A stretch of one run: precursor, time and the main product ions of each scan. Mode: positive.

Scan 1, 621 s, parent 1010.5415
874.5754 62
833.5900 51
832.5953 64
808.5789 180
808.5177 82
807.5814 462
807.3610 80
806.5646 999
806.4092 56
780.5667 58
748.5032 55
747.4902 260
624.4992 129
623.4854 137
620.4370 59
601.5159 57
556.8638 54
464.8976 71
430.9118 148
362.9326 129
336.9327 72
294.9361 58
270.9892 111
270.9611 72
226.9423 192
165.0006 64
146.9822 188
135.0034 59

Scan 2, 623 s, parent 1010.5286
875.5149 55
874.5444 71
810.5173 67
808.5744 116
808.4783 64
807.5681 528
806.5649 999
804.5194 91
803.5539 110
788.5156 63
784.6046 74
773.4952 63
748.4876 102
747.4929 406
624.5051 83
624.4178 56
623.4966 234
602.5202 83
601.5162 155
464.9268 56
462.8791 73
430.9069 131
362.9221 152
270.9986 75
270.9645 70
226.9498 288
158.9592 85
146.9802 420

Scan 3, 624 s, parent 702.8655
362.9283 50
362.9111 47
294.9413 117
227.9583 36
227.9369 31
226.9503 999
200.9548 38
185.0760 41
184.0746 261
158.9621 126
134.9977 44

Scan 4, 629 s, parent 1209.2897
1207.3096 999
1207.1732 214
1207.0447 115
833.5882 221
832.5671 249
808.5789 182
807.5572 164
806.5704 799
806.4187 98
795.5780 206
794.6111 185
794.5714 288
784.5156 138
782.5715 170
778.5496 92
747.4882 189
746.8748 108
702.8611 136
649.5138 90
623.5135 108
566.9055 93
430.9062 133
362.9276 124
352.8931 95
299.0663 136
239.0920 113
226.9481 119
226.9228 149

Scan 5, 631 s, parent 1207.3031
1207.3092 999
833.6115 167
833.5426 158
832.5755 363
828.5508 94
808.5754 100
807.5873 280
807.5262 145
806.5607 508
806.4990 104
795.5819 144
795.5505 122
784.5621 104
778.5422 92
773.4927 99
747.4980 148
566.9018 100
498.9133 168
429.0854 127
420.8784 112
362.9200 175
361.0198 97
359.0368 103
355.0765 152
299.0566 133
226.9472 251
167.0532 124
146.9825 118

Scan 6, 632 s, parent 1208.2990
1208.3121 999
834.5740 114
833.6069 139
833.5687 165
832.5608 146
828.5893 93
807.5766 320
806.5560 514
806.4471 101
803.5398 82
802.5349 137
788.5438 78
782.5633 200
781.5439 86
780.5353 83
778.5304 86
773.4742 87
748.4830 102
623.4998 82
566.9016 166
498.8957 146
430.9152 118
362.9261 154
355.0768 116
301.0633 78
270.9738 79
226.9511 341
167.0585 160

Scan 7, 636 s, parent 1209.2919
1209.2957 999
1207.2965 702
1207.1416 114
880.8429 55
874.5929 67
874.5007 81
833.5702 126
833.4537 56
832.6431 113
832.5773 148
832.5078 76
808.5633 55
808.5204 57
807.5788 99
806.5565 298
806.1690 69
802.4951 94
782.5729 105
779.5346 75
566.8895 54
548.8112 67
498.9044 77
430.9113 147
362.9313 69
301.0663 65
299.0568 57
270.9803 55
226.9478 139

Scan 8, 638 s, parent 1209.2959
1209.2926 999
1207.3002 861
1207.2002 241
900.5549 71
833.5519 82
832.5728 274
808.5693 178
807.5603 100
807.5114 89
806.5760 592
806.4451 64
802.4316 69
783.5524 172
782.5724 120
782.5115 89
773.4999 103
747.4866 65
668.8730 61
649.5196 74
430.8731 69
362.9205 86
357.0563 69
301.0611 63
299.0673 82
299.0389 82
239.1003 70
226.9479 149
146.9775 74

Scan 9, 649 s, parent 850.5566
832.5456 73
784.5828 105
784.4957 115
783.5777 348
783.4677 98
782.5656 874
780.5573 190
724.5018 226
724.4589 112
723.5027 542
723.4578 356
722.4915 73
721.5052 79
721.4689 115
719.4539 147
600.5092 92
599.4987 391
599.4227 92
597.4554 95
577.5175 127
577.4447 86
574.4921 75
265.2537 76
226.9472 225
164.9958 86
158.9643 120
146.9815 999
146.9562 109

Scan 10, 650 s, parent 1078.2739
1078.2764 853
875.5874 125
875.5038 78
874.5566 229
833.5550 72
832.5728 68
810.6032 85
808.5573 260
808.5015 76
807.5723 459
806.5822 999
806.4210 93
804.5781 78
804.5505 72
782.5742 85
782.5047 92
778.5347 85
770.8810 73
702.8587 96
566.8832 99
498.9014 126
447.9230 73
432.0795 70
430.9107 202
374.0985 72
373.1015 167
226.9508 270
226.9241 98

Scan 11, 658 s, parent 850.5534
784.5657 126
784.5016 191
784.4634 201
783.5796 299
783.5336 207
782.5621 999
782.4486 156
781.5668 100
780.5609 216
780.4840 134
779.5165 109
724.4916 169
723.4883 443
723.3936 99
721.4706 107
600.4923 210
599.5027 380
598.4866 88
597.4844 91
578.5375 101
577.5201 244
575.4883 119
270.9703 118
226.9475 217
200.9546 108
164.9921 152
146.9798 908
134.9954 115

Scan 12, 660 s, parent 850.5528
785.4828 79
784.5707 145
784.5319 144
784.4767 158
783.5770 482
782.5714 911
780.5532 86
778.5253 94
724.4940 203
723.4880 440
723.4312 121
721.4879 148
600.4770 111
599.5021 638
598.4759 98
597.4978 82
597.4604 118
596.4531 115
578.5220 137
577.5050 223
467.2637 77
226.9533 144
200.9557 182
158.9666 99
148.9846 84
146.9823 999
146.9086 79
135.0019 106

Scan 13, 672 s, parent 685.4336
685.4321 999
683.4092 58
318.2053 138
317.2572 52
317.2085 424
243.9476 47
240.9995 49
226.9526 167
158.9607 59
148.9194 54

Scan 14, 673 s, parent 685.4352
685.4382 999
683.5302 50
413.2716 43
349.0514 53
347.9975 43
318.2117 105
317.2076 333
274.0970 42
167.0570 44
163.0375 45
133.1036 54

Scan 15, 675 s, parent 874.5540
810.4986 99
808.5758 174
808.5361 131
807.5814 323
807.4835 172
806.5708 813
806.4442 177
804.5247 79
749.4990 222
748.4951 202
747.4939 601
747.4249 136
723.4870 70
625.5479 79
625.5054 128
624.4984 249
623.4953 530
602.5236 85
601.5161 240
463.2214 105
362.9148 83
298.1611 100
294.9388 107
270.9732 112
226.9501 554
164.9936 113
146.9803 999
146.9522 91

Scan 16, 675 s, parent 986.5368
918.5523 64
832.5847 88
785.5646 72
784.5675 69
783.5681 362
783.4622 67
782.5670 999
782.4587 102
780.5629 126
779.5471 103
778.5713 69
778.5086 150
724.5095 140
724.3988 62
723.4912 228
723.4370 125
720.4849 58
600.4915 57
599.4971 244
599.4162 59
532.8647 63
362.9194 77
294.9509 57
270.9788 67
226.9473 97
226.9067 59
146.9838 404
146.8973 57

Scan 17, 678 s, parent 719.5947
719.5962 510
717.5798 58
353.2480 67
352.2500 159
351.2455 999
350.2397 42
349.2502 58
312.0157 37
311.0124 87
243.9362 91
243.8820 34
226.9507 317
204.9974 42
184.0760 70
176.0665 85
175.9566 47
175.0353 55
158.9676 52
107.9724 34

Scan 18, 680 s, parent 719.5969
719.5930 999
718.0198 50
471.9745 53
379.9168 77
362.9233 99
352.2587 166
351.2558 474
349.2321 62
315.0063 64
312.0482 112
311.0102 110
310.9297 58
270.9826 62
270.9406 49
244.9785 52
243.9404 175
242.9252 90
226.9537 350
226.8786 51
200.9465 61
184.0692 59
158.9623 114
135.0023 85

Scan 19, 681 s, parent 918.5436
786.4955 55
784.5670 163
784.4865 107
783.5779 385
782.5692 999
782.4151 79
780.5701 151
779.5515 112
779.5034 81
773.5192 98
725.5151 96
724.4922 128
723.4899 448
723.4265 173
721.4615 69
692.8318 61
600.5063 216
599.5007 440
597.4833 142
579.5075 64
578.5145 68
577.5151 226
362.9232 91
287.0024 54
226.9514 200
164.9963 76
158.9631 156
146.9784 364

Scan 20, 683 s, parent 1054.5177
851.4689 65
850.4857 103
832.6404 61
832.5681 152
806.5417 63
785.5636 68
784.5775 222
784.4893 72
783.5727 447
782.5640 999
781.5509 64
780.5452 124
779.5453 76
779.4969 94
778.5341 139
724.5050 86
723.4922 157
722.4825 117
600.5029 132
599.4758 88
577.5084 66
507.2362 70
463.1983 68
379.9130 94
362.9285 65
226.9536 231
158.9610 71
146.9837 146

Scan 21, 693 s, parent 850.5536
784.5819 109
784.5345 123
783.5634 354
783.4604 77
782.5701 999
782.4386 79
780.5332 114
780.4390 46
779.5353 56
725.4918 50
724.5010 183
723.4894 459
721.4833 92
721.4423 72
720.4571 55
601.4888 66
600.5015 170
599.4982 356
597.4922 58
578.5264 78
577.5194 311
441.2380 45
270.9765 47
226.9484 188
158.9664 55
146.9815 714
146.9442 56
109.0886 55

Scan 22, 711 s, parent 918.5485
806.5649 60
784.5365 95
784.4911 63
783.5740 503
783.4045 85
782.5657 999
782.4265 54
782.2191 53
780.5513 69
779.5283 66
778.5708 67
778.5214 56
725.5094 59
724.4970 218
723.4894 359
723.3842 54
721.4953 51
719.4705 56
600.4981 222
599.5041 383
597.4744 60
577.5187 110
577.4944 88
362.9303 77
226.9501 203
175.0250 55
158.9645 55
146.9808 673

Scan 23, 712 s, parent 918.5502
784.5671 163
783.5663 464
782.5779 999
782.4659 137
782.3845 92
781.5286 75
780.5518 131
779.5408 56
778.5429 114
778.5032 82
725.4955 54
724.4939 254
723.4922 436
723.3469 61
721.4906 62
601.5038 70
600.5136 182
599.5040 387
599.4657 215
578.5452 78
578.5108 125
577.5099 133
430.9181 64
226.9509 273
200.9587 54
164.9912 85
158.9673 78
146.9823 924

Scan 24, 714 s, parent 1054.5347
858.7540 52
850.5519 88
833.5891 51
806.5593 97
785.5845 50
784.5729 120
783.5798 408
782.5695 999
782.3896 72
781.5748 54
780.9448 59
780.5480 233
779.5484 87
778.5201 59
725.4872 67
724.4600 79
723.4972 150
723.4545 77
720.4587 72
601.5063 53
600.4914 70
599.4921 97
430.9149 81
362.9335 59
303.0253 53
271.0031 50
226.9532 122
146.9795 175

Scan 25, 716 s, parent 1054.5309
832.5851 119
806.5811 112
790.5204 74
784.5476 137
783.5571 469
783.4565 106
782.5680 999
782.4772 220
782.3282 76
781.5707 77
781.5245 82
780.5456 163
779.5373 116
778.5467 192
778.5021 85
724.5074 77
724.4476 78
723.4777 419
719.4668 105
599.5124 147
430.9145 131
420.8860 90
362.9312 118
286.9904 89
226.9521 304
226.8745 106
158.9631 95
146.9784 106

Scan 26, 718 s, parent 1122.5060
851.5570 103
850.5363 135
832.5862 82
807.5475 98
806.5460 112
784.5724 110
784.5132 70
783.5742 434
782.5683 999
782.3803 70
782.3127 94
780.5358 168
779.5536 79
779.5097 62
778.5434 134
724.5189 64
723.4828 165
636.6874 57
627.5182 58
572.8701 78
507.2252 62
498.9168 66
498.8910 59
447.9117 104
430.9099 152
362.9251 113
226.9550 266
146.9828 96

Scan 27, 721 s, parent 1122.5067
850.5478 150
833.6033 78
832.5762 80
818.5622 64
807.5945 85
806.6085 91
784.5677 141
784.4750 80
783.5662 453
783.4660 81
782.5647 999
782.4824 229
782.4180 99
781.5463 74
780.5530 107
779.5303 124
769.4569 75
724.5026 144
723.4897 107
649.5177 75
634.8774 68
566.8967 73
447.9054 72
430.9071 96
270.9806 75
268.9618 63
226.9478 163
146.9805 162

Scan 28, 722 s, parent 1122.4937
919.5290 54
853.5970 57
851.5591 68
850.5403 184
833.5871 90
832.5884 59
828.5645 58
806.5744 87
806.5293 59
784.5566 95
783.9196 59
783.5521 391
782.5721 999
780.5533 104
778.5333 143
749.5170 58
724.4799 97
723.4920 110
719.8245 82
599.5159 94
498.8983 65
498.8724 56
430.8958 131
362.9231 114
270.9620 96
226.9466 238
226.9219 83
158.9630 80

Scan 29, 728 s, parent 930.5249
930.5256 214
806.5403 65
796.5820 43
794.5905 60
782.5775 71
779.5239 38
778.5342 53
735.4910 34
651.4576 40
645.2211 33
611.4877 35
601.5068 48
577.5189 32
472.8820 36
465.2501 34
304.9934 98
304.9591 33
288.9889 35
287.9994 86
287.9593 61
286.9894 999
286.9057 31
283.0186 169
265.0071 34
226.9434 72
200.9494 50
158.9573 36
146.9821 115

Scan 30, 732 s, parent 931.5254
931.5268 419
929.5089 103
304.9991 114
287.9909 68
286.9877 999
283.0159 73
226.9498 40
146.9823 33

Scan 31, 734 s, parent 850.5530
784.5657 114
783.5685 369
782.5652 999
780.5559 54
778.5365 51
725.5024 53
724.4822 178
723.4948 513
723.3865 55
720.4706 33
601.4976 42
600.5012 183
599.4976 459
599.3814 40
578.5143 83
577.5168 230
472.8880 32
467.2510 58
430.9079 34
378.9195 37
362.9281 39
336.9238 34
286.9863 35
226.9510 218
200.9560 38
164.9895 52
158.9662 74
146.9812 925

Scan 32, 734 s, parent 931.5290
931.5279 300
929.5134 43
430.9172 42
336.9229 34
304.9990 101
287.9939 94
286.9888 999
283.0163 37
226.9510 137
200.9476 31
146.9815 38

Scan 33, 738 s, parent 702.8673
362.9181 83
227.9579 38
226.9511 999
200.9541 46
184.0742 423
158.9632 216

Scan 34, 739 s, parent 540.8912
485.2536 36
483.2381 95
336.9135 110
254.8988 45
242.9310 36
236.9064 40
226.9356 64
201.9467 46
200.9517 999
174.9541 118
158.9662 187
148.0119 61
146.9787 76
135.0071 80
109.1076 51

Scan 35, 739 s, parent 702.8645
430.8725 34
362.9277 46
362.8653 36
294.9452 61
294.8776 38
282.8897 36
280.8999 47
257.2445 37
226.9498 647
216.9071 40
200.9541 57
185.0707 43
184.0727 999
158.9602 129
146.9845 38
125.0004 42

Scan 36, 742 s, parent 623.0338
623.0298 931
559.0222 55
558.0178 338
541.0084 48
540.0063 999
539.8822 47
494.0113 61
478.9962 49
477.9859 363
475.9891 229
457.9738 55
455.9846 197
415.9728 137
413.9710 133
395.9699 64
393.9735 221
373.9548 60
352.9327 67
351.9625 84
331.9578 119
329.9583 76
311.9406 50
292.9223 70
291.9390 72
290.9311 44
289.9329 76
269.9347 46
204.9728 83

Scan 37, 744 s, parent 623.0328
623.0352 880
559.0246 71
558.0175 257
541.0163 89
540.0077 999
539.8670 41
478.9949 43
477.9865 373
475.9912 245
457.9822 92
455.9837 196
416.9645 63
415.9720 103
414.9412 52
413.9725 144
411.9737 54
395.9720 60
393.9706 184
373.9754 58
351.9573 101
333.9491 70
331.9549 143
291.9453 63
290.9318 75
289.9439 84
287.9471 53
285.9508 42
247.9368 47

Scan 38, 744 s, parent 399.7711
362.2298 66
358.2403 134
357.2295 711
349.2224 77
340.2177 211
339.2168 999
339.1502 107
338.2122 104
337.1972 240
336.2044 67
331.2129 365
321.2043 179
313.2150 77
311.1967 110
295.2079 65
262.9232 84
258.0457 71
212.9098 70
194.9323 67
184.0700 230
172.9937 81
163.0166 249
162.9882 82
151.9810 291
149.9841 80
133.9660 190
125.0026 183
115.9549 118

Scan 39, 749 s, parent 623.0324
623.0323 908
558.0148 379
541.0066 120
540.0058 999
478.9891 52
477.9903 407
475.9912 190
457.9865 69
455.9863 211
415.9721 145
414.9681 42
413.9811 140
411.9868 43
393.9720 246
373.9663 37
371.9656 36
353.9529 52
352.9433 36
351.9611 83
349.9632 36
333.9511 51
331.9512 122
329.9518 33
290.9286 34
289.9352 83
287.9429 54
247.9311 32
245.9403 34

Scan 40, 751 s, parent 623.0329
623.0317 999
602.0222 39
558.0135 368
541.0091 121
540.0050 902
539.9080 89
478.9799 69
477.9909 406
475.9915 234
457.9704 37
455.9868 216
415.9718 145
413.9732 160
395.9697 43
393.9685 237
373.9654 65
353.9542 42
351.9610 143
333.9484 38
331.9509 129
311.9511 42
291.9474 36
290.9254 57
289.9438 68
274.9301 35
269.9353 43
245.9404 40
125.9922 58

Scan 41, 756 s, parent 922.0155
922.0161 999
789.9969 44
694.8039 46
668.5739 48
622.0335 63
547.8813 47
356.9710 55
301.1434 76

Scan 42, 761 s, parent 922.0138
922.0129 999
789.9631 57
747.6037 57
622.0125 81
621.9715 43
573.6134 43
551.3868 42
453.9637 42
341.3171 48
321.1542 47
302.1460 47
301.1637 47
286.9919 43
283.0016 50
208.9762 43
104.1106 51

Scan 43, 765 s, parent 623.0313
623.0328 978
559.0189 49
558.0173 371
541.0128 141
540.0061 999
478.9850 51
477.9895 415
475.9970 220
457.9820 83
455.9879 189
415.9743 139
413.9758 141
411.9798 39
395.9659 50
393.9703 235
373.9664 44
353.9555 65
352.9469 41
351.9616 89
333.9468 58
331.9539 166
329.9579 52
311.9474 37
291.9388 61
290.9281 56
289.9439 80
287.9487 67
269.9364 46

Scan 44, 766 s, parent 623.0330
623.0320 850
559.0228 39
558.0182 322
541.0091 112
540.0066 999
478.9930 47
477.9886 450
475.9941 219
457.9843 57
455.9892 196
415.9717 159
413.9763 156
395.9651 58
393.9717 241
373.9647 44
353.9512 59
352.9448 39
351.9625 97
331.9546 138
329.9572 40
311.9455 40
291.9372 41
290.9219 45
289.9445 87
287.9450 52
269.9347 38
245.9342 40
125.9895 45

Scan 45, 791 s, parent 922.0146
922.0157 999
565.9173 29
387.0293 31
301.1373 58
245.0732 27

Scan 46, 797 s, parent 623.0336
623.0327 963
559.0173 40
558.0171 316
541.0069 131
540.0064 999
478.9705 57
477.9899 430
477.0029 37
475.9963 214
457.9846 73
455.9879 231
415.9712 160
413.9767 156
395.9650 51
393.9704 245
373.9662 47
353.9512 67
351.9588 97
333.9517 38
331.9524 103
329.9583 38
311.9472 38
309.9459 39
291.9388 47
290.9309 58
289.9443 81
287.9463 46
269.9374 43

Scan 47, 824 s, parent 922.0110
922.0175 999
621.9720 22
252.8604 22
219.0226 23

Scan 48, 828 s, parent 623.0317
623.0327 894
559.0198 59
558.0167 348
541.0098 115
540.0068 999
478.9882 50
477.9875 392
475.9904 244
457.9849 77
455.9886 220
415.9730 161
413.9765 164
395.9657 57
393.9704 243
373.9687 48
353.9567 49
351.9601 94
333.9468 46
331.9563 135
329.9591 50
311.9492 40
309.9513 46
291.9411 52
290.9286 38
289.9393 56
287.9449 42
274.9330 38
269.9335 49

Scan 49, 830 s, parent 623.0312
623.0327 879
559.0217 49
558.0153 336
541.0068 133
540.0070 999
478.9805 49
477.9891 354
475.9953 258
457.9810 69
455.9883 213
415.9740 155
413.9765 150
411.9789 41
395.9651 33
393.9695 217
373.9635 41
353.9590 45
351.9586 97
333.9463 37
331.9510 120
329.9543 31
311.9447 31
291.9388 34
290.9267 45
289.9438 90
287.9492 36
269.9377 41
125.9905 32

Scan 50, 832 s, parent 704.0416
645.0248 155
644.0101 999
621.9881 53
601.9934 61
366.9986 57
331.1843 51

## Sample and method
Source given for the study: animalia
MS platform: maXis
Preparation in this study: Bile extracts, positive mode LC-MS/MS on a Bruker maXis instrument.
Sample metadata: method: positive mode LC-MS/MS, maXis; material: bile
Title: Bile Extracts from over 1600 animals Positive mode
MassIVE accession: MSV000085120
